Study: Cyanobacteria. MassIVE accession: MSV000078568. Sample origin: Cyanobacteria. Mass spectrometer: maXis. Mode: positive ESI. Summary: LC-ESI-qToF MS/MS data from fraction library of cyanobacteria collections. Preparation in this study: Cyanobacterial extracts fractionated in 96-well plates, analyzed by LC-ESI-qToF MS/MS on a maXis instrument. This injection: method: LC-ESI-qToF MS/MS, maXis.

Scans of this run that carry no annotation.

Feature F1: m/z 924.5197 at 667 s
- dominant: 494.5643	226.9524
- major: 495.5682	613.2369	537.2186	922.0167	294.9415	646.2832	362.9297	645.2623	158.9647	496.5679	923.0179
- minor: 651.4692

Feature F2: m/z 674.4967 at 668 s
- dominant: 235.1303	193.1589	226.9544	419.3127	158.9601	200.9504	671.9597	407.3287	194.1652	494.5611	472.9067	430.9109	672.4069
- major: 670.4629

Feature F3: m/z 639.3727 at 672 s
- dominant: 226.9490	283.2646	570.3235	506.3914	569.3140	636.5240	301.1809	572.2768	231.1711	606.4249	439.1480	635.8006
- major: 158.9687	366.9583

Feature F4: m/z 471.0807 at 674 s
- dominant: 469.3264
- major: 116.0536	172.1130
- minor: 197.9697	469.2720	265.9621	315.1313	300.7347	383.1774	469.3851	139.0745	407.2092	468.8028	172.1378

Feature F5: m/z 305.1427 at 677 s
- dominant: 303.0919	266.0211	198.1490	259.1479	129.9976	190.0119	303.1399	303.1809	145.1170	215.1187	178.9796

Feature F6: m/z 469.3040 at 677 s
- dominant: 172.1162	265.9604	116.0552	466.5331	467.5313	467.3244
- major: 149.0911	162.0439	128.1487	158.9685	466.8364	300.6935	283.1655	305.1568

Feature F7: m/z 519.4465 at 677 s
- dominant: 270.3148	517.4549	517.3727
- major: 455.3248	216.9170	486.8193	303.1340	408.3061	462.7702	227.1288	351.2445	116.0568	382.4185	265.9594

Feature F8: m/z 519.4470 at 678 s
- dominant: 270.3167	517.3764
- major: 517.2797	460.4286	218.9085	472.3296	281.9319	480.2797	501.0350	516.3131	243.9572	298.9955	122.0940	483.3059

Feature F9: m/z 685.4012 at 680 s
- dominant: 683.4363
- major: 158.9650	362.9394
- minor: 150.1272	311.3015	544.3833	265.1367	292.9549	227.9488	350.2284	98.9909	210.0489	297.2097	474.8891

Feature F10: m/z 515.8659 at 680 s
- dominant: 226.9548	311.9215	473.1063	513.8394	410.2513	514.3110	240.1437	507.8544	243.9464	369.2677	98.9850	475.0972
- major: 242.9202	250.8853

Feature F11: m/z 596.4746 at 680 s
- dominant: 226.9527	158.9636	341.2393	317.2125
- major: 226.9796	226.2518	135.0040	158.0801	567.3650	594.6671	184.0999	303.1556	318.2196	244.9586

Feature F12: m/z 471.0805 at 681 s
- dominant: 469.3272
- minor: 265.9599	468.2971	172.1164	268.0230	116.0519	453.2067	296.3420	286.0380	337.1501	158.9718	200.9510	174.0969	128.1440

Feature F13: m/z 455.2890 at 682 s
- dominant: 452.8060	453.2965	453.2250	415.2122	435.4500	232.0599	389.1148	316.1690	452.5155	371.1642	452.2995	453.2693
- major: 317.2070	453.4816

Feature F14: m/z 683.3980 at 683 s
- dominant: 226.9528	189.1321	681.5616	477.3563	242.9219	218.9134	90.9764	270.9885	129.9882	419.2271
- major: 144.1021	158.9659	172.1127	347.2392

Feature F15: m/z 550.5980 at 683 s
- dominant: 481.2538	298.3557	548.6071	226.9492	548.3613	482.2656	200.8629	518.8318	457.6601	531.2816	122.0956	223.0865	299.3727	223.1371

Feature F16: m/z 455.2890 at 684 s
- dominant: 453.2965	320.8617	385.1799	453.1980	453.7884	351.2139	322.8662	141.1608	452.2349	431.2891	414.2674	111.0451
- major: 216.9253	189.0912

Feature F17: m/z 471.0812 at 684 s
- dominant: 469.3307
- major: 172.1143	428.2918
- minor: 356.9266	468.7839	468.2937	135.0033	243.1051	329.1417	116.0546	116.0737	405.1275	429.2876	200.9523

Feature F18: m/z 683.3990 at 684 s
- dominant: 226.9513	438.9166	150.1298
- major: 516.8990	666.3967	359.2004	662.4274	307.2937	680.5128	185.1316	158.9685	413.9244	679.9152	352.7966

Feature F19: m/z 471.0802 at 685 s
- dominant: 469.3282
- major: 265.9636	469.3858	469.2559	172.1140
- minor: 129.9844	468.7881	116.0555	268.0236	226.9477	405.1234	158.9660	287.0346	428.8589

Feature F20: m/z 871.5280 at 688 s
- dominant: 593.2765	594.2783
- major: 592.2708	533.2543	226.9534	455.3094	441.3016	595.2780	534.2620
- minor: 430.9138	217.1081	362.9227	135.0011	494.5645

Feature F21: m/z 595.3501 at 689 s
- dominant: 226.9507	362.9208	525.2799
- major: 579.9434	317.1119	129.9838	254.8673	291.2195	514.2747	563.3618	355.3237	509.2653	593.5475	593.5960

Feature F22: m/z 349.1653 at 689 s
- dominant: 347.2566	347.0976	265.9612	347.1551
- major: 203.1415	329.2056	327.2017	335.0065	347.1445

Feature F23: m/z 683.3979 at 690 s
- dominant: 226.9535	311.2950	681.5615	430.9064	681.4576	680.4891	612.2297	150.1304	285.1527	135.0005	350.2180	489.3484	631.4386	663.4550

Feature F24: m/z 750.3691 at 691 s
- dominant: 709.3752	710.3798
- major: 711.3785	226.9527	712.3743	430.9103
- minor: 447.9054	748.4669	566.8688	693.3490	379.9134	143.1695	149.0199	173.0820

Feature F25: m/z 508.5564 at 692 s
- dominant: 441.3011	470.3409	469.3223
- major: 372.1612	128.0604	240.2777	442.2913	254.1494	450.9302	286.2999	506.2838	324.3618	389.1733	495.0252

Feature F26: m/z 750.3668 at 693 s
- dominant: 709.3785	710.3814
- major: 711.3792	712.3777
- minor: 693.3448	226.9488	158.9616	747.5239	682.1052	713.3773	748.6100	549.1387	750.3768	655.3026

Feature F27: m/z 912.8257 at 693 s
- dominant: 494.5652
- major: 495.5707	226.9510	522.5943	909.6237	909.6619	910.6456	469.3240
- minor: 531.2536	498.9415	910.6280	553.2631	579.3098	523.6142

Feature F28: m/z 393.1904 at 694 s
- dominant: 226.9517	170.8465	391.1856	149.0227
- major: 391.2290	190.9696	323.0983	391.3155	135.1257	259.1375	373.0446	187.0420	355.3156

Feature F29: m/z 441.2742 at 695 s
- dominant: 438.2348	316.1664	438.7958
- major: 371.1599	134.0963	154.1197	395.1902	399.2622	327.8400	292.3102	315.1620	255.1118	270.9822	438.2959

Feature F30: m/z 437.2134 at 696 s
- dominant: 300.9688	231.1004	304.9789	144.0736	371.1675	236.1298	370.8618	372.1695	165.0074	265.1451	298.9910	301.0897	417.3558
- major: 353.1143

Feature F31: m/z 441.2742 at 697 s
- dominant: 371.1628	438.2962	439.2130
- major: 439.2552	315.1529	275.1114	184.0721	306.9384	159.1544	316.1667	372.1621	135.0080	167.9235	399.2747

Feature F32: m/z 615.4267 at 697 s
- dominant: 613.3387	613.5104	226.9527	407.3172
- major: 167.1475	612.5095	175.9579	309.1452	544.8546	612.4277	268.2970	123.9472	544.4367	205.0495

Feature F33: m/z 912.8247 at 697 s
- dominant: 494.5659
- major: 226.9521	495.5622	496.5749
- minor: 491.5268	909.6527	522.5918	480.5443	580.2534	158.9600	216.9226	537.9089	910.6582	530.2328

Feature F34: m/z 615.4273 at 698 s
- dominant: 613.3412	167.1428	612.5145
- major: 407.3171	226.9591	612.4391	611.9399	409.3286	341.2344	209.0402	123.1181	549.4593	613.5650	331.1955

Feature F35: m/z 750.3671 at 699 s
- dominant: 709.3797	711.3788
- major: 710.3827	712.3799
- minor: 713.3829

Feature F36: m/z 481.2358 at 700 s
- dominant: 441.3000
- major: 442.2968
- minor: 413.2773	217.1247	391.2886	258.2835	479.2441	239.0801	435.3812	443.3071	232.9825	260.0900	371.1763	479.3927

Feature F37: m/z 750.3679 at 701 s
- dominant: 709.3800
- major: 710.3834	711.3796	712.3799
- minor: 713.3841

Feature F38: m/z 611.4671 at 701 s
- dominant: 167.1457	409.3352	333.1975
- major: 609.5031	609.3007	168.1451	283.3267	577.1289	608.5007	184.8933	362.9401	399.2622	240.0961	268.2966

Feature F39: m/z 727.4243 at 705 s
- dominant: 686.4363	226.9520	685.4410
- major: 725.5271	367.1978	648.4788	437.0028	656.5235	165.0233	519.9992	661.3650	725.3677	302.9992	589.1561

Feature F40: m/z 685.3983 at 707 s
- dominant: 683.4329
- major: 226.9510	683.5203	271.0775	430.9427	344.1476
- minor: 437.2474	282.0616	430.9125	274.9829	483.9435	516.4203	269.0309	520.5890

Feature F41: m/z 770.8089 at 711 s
- dominant: 226.9525
- major: 430.9120	362.9289	498.8998	158.9626	566.8818
- minor: 135.0170	446.3707	265.9545	535.3704	489.3625	381.0605	494.4589	500.9052

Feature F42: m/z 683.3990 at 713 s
- dominant: 226.9493	681.4221	681.4646	493.3366	430.0934	494.5771	149.0446	309.1765	158.9811	447.9196	341.0245	359.0292	150.1258	265.9719

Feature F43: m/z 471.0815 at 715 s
- dominant: 469.2919	265.9599	469.3271
- major: 172.1184	286.0325	469.3739	116.0520	161.0668	432.9706	130.9923	270.9786	226.9509	158.9679	129.9881

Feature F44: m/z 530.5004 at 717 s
- dominant: 226.9491
- major: 528.5484	243.9467	443.2772	528.2990	63.9879	325.0638	156.9850	430.9155	473.4120	481.2009	305.1758	393.1940	147.0446

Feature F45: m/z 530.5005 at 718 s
- dominant: 226.9513
- major: 430.9078	140.1410	232.1412	267.8334	423.2278	217.1064	158.9657	90.9876	455.2150	528.8344	229.0747	329.2453	326.0152

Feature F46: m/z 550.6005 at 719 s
- dominant: 508.5446
- major: 509.5462	481.2577
- minor: 130.1581	508.6935	254.2805	510.5549	298.3368	503.2490	102.0981	277.2130	547.3492	442.3230	547.8658

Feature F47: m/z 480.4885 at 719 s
- dominant: 441.2964	256.2650	442.3031
- major: 343.1282	228.2259	477.3063	478.3077	441.3926	258.2762	262.1014	287.3069	289.1680	345.8866	443.3068

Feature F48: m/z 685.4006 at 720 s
- dominant: 683.4290
- minor: 226.9518	664.4551	683.0300	683.5490	243.9436	497.2733	520.5818	336.1367	440.2031	476.3912	283.2614	451.4878	217.1036

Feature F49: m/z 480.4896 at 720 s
- dominant: 441.2945
- major: 442.3082	243.9419	478.2708	226.9454	228.2293	398.9714	478.6911	293.1741	477.3011	133.0843	460.5027	420.3109	284.3372

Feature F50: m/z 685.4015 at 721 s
- dominant: 683.4305
- major: 664.4543	226.9503

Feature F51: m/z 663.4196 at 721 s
- dominant: 439.2028	495.2684	607.3867	383.1352
- major: 496.2666	551.3215	226.9512	327.0733	440.2135	311.2919	661.4955	608.3853	469.9474	362.9235

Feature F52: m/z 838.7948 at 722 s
- dominant: 226.9521	173.0787
- major: 566.8948	430.9137	174.0816	176.1366
- minor: 702.8656	634.8842	175.1210	362.9265	498.9279	462.2304	294.9421	675.7338

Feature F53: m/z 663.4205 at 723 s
- dominant: 495.2633	439.2017	383.1376
- major: 551.3224	607.3938	440.2067	496.2674	661.4949	497.2702	362.9265	158.9629	363.2004	441.2071	608.3964

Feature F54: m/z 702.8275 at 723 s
- dominant: 495.2623	226.9506	663.4478	430.9145
- major: 607.3915	551.3295	566.8910	698.9701	158.9626	294.9394	498.9063	700.4601	431.9103	634.8841

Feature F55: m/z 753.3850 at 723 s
- dominant: 685.4327	686.4390
- major: 94.0637	226.9486	709.3824	751.4999
- minor: 687.4394	750.5369	151.0305	688.4389	243.9411	121.0624	337.1627	420.2623

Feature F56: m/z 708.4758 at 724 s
- dominant: 663.4534	495.2663
- major: 551.3286	664.4564	496.2695	439.2020	552.3298
- minor: 607.3894	665.4601	608.3945	440.2020	497.2691	383.1364

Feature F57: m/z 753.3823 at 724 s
- dominant: 685.4344
- major: 686.4314	94.0654	687.4374
- minor: 226.9517	711.3771	683.4249	583.8872	694.8950	751.4979	280.9926	616.4717	381.7444	431.3093

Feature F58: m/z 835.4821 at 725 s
- dominant: 173.0778
- major: 226.9530	566.8919	362.9236
- minor: 702.8674	176.1344	175.0825	174.0804	596.0258	685.4417	176.1714	380.9207	430.9113	634.8832

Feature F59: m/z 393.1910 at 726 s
- dominant: 243.0731	255.9058	116.0539	259.1271	377.2901	135.0027	324.0923	158.9654	267.0881	149.0222	390.2092	390.2525	226.9505	286.2117

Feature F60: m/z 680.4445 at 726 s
- dominant: 663.4498	495.2642	664.4547
- major: 551.3245	496.2679	439.2026
- minor: 497.2689	665.4538	440.2035	608.3797	552.3318	607.3831	383.1411	270.9745

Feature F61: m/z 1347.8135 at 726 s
- dominant: 685.4315	686.4375
- major: 226.9517	687.4355
- minor: 1251.4862	583.8856	430.9177	270.9778	874.7135	1017.2897	1037.8271	1096.2791	689.4600	1211.6071

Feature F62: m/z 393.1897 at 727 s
- dominant: 172.1145	226.9509	323.1398	120.9852	158.9630	201.0425	358.2226	223.0202	326.0683
- major: 391.2008	388.0933	257.0668

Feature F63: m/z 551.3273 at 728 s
- dominant: 508.5420
- major: 509.5424	503.2416	481.2592	549.3366	482.2679
- minor: 298.3454	464.5200	441.2765	170.0960	107.9654	283.2772	210.9935	151.9629

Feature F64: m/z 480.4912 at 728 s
- dominant: 256.2894	441.3448	442.3399
- major: 228.2538	257.2971	189.1085	477.3514	226.9751	158.9805	478.5644	415.0255	411.2686	284.3310	443.3513

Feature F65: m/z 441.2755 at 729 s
- dominant: 438.2919	229.1268	243.9692	321.2830	437.8384	403.3103	406.2565	401.2592	265.9938	273.0849	371.1974	439.3152	353.1517	439.3801

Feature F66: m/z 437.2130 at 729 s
- dominant: 435.3071	419.3494	124.9524	213.0421	306.3087	371.2827	435.2237	367.2661	435.3399	202.9199	368.2008	435.3856	120.9987	233.0101

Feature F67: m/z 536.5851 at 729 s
- dominant: 265.9915	226.9738	520.5945	401.9849	533.6319
- major: 122.1087	456.3734	285.3250	168.0779	193.1546	151.1690	300.3590	341.0680	533.4352

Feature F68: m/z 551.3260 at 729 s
- dominant: 508.5986
- major: 509.6003	548.4250	254.3071
- minor: 481.3151	151.9896	279.0883	226.9742	381.3889	480.5817	533.0090	485.3389	548.6731	228.1941

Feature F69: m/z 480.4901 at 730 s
- dominant: 441.3436	256.2936
- major: 228.2597	284.3280	442.3481	477.3731	257.2963	285.3226
- minor: 239.0133	478.2795	326.3889	240.2792	231.2733	451.3004

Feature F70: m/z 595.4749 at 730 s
- dominant: 226.9794	525.3464	555.5162	593.7283	553.5178	530.6008
- major: 317.2429	525.4210	563.9366	530.0693	121.0011	251.1947	388.8939	592.4333

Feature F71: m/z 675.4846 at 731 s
- dominant: 297.2055	409.3351	167.1420
- major: 226.9535	299.2208	410.3365	362.9219	431.3156	672.3997	275.1603	554.3631	663.4529	299.2639	349.2719

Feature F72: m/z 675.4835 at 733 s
- dominant: 409.3316	167.1441	226.9515
- major: 410.3336	179.0713	275.1606	297.2027	129.9882	267.1920	300.2262	299.2169	298.2003	673.4174	401.9298

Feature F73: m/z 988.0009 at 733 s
- dominant: 480.5151
- major: 508.5435	226.9516	509.5504	522.6048	481.5199	483.5322	243.9414	524.6045	482.5243
- minor: 430.9166	311.9326	523.6046	362.9253

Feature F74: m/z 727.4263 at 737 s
- dominant: 685.4310
- major: 686.4411	687.4348	226.9490
- minor: 158.9626	723.9980	725.5347	523.6163	724.5334	252.8844	189.1201	319.1394	319.2212	410.3474

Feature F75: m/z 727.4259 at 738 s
- dominant: 685.4332	686.4380
- major: 226.9477
- minor: 362.9164	725.6361	430.9044	723.5021	688.4254	235.1134	687.5237	705.9928	337.2763	369.0745	641.3912

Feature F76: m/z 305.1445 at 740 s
- dominant: 303.1697	303.1068	239.1766	303.1415
- major: 149.0241	223.7393

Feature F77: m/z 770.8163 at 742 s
- dominant: 226.9510	498.9014
- major: 158.9640	566.8885	634.8841	430.9117	362.9258
- minor: 702.8453	243.9456	505.4140	704.6190	315.2356	767.7125	289.2592

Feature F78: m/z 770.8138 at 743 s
- dominant: 226.9508
- major: 362.9249	498.8958	430.9121	634.8674	294.9357
- minor: 702.8627	566.8770	767.4559	120.9850	158.9679	335.1144	633.8881	567.8760

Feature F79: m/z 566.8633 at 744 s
- dominant: 226.9514	362.9228	430.9117
- major: 158.9639
- minor: 294.9348	565.3080	522.5573	254.2812	227.9579	363.9326	563.5873	122.0970	432.9166	563.3677

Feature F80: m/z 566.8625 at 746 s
- dominant: 226.9529	430.9140	362.9289	158.9617
- major: 294.9424	254.2858	431.9207	522.5508	523.5585	498.9037	281.0991	282.3161
- minor: 492.5624	141.0163

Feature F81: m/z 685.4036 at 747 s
- dominant: 683.4340
- major: 226.9526	150.1276	617.4704	379.9212	430.9112
- minor: 362.9273	640.5546	324.2643	130.1602	682.6262	683.6232	149.0950	167.1458

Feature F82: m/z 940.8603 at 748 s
- dominant: 522.5993
- major: 523.6013	226.9544	362.9212
- minor: 566.8969	311.9355	265.9592	243.9409	469.9265	524.5983	327.9000	430.9251	478.2377	447.8957

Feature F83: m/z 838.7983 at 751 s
- dominant: 226.9401	566.8566
- major: 702.8257	362.9116	430.8939	634.8456	158.9548	770.8103
- minor: 498.8799	567.8840	523.5744	703.8253	737.7930	150.1221

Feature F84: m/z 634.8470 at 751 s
- dominant: 226.9420	430.8951	362.9108	158.9570
- major: 498.8796	294.9224	130.1540
- minor: 431.8863	227.9466	488.8540	363.9061	232.9642	465.1794	83.9514
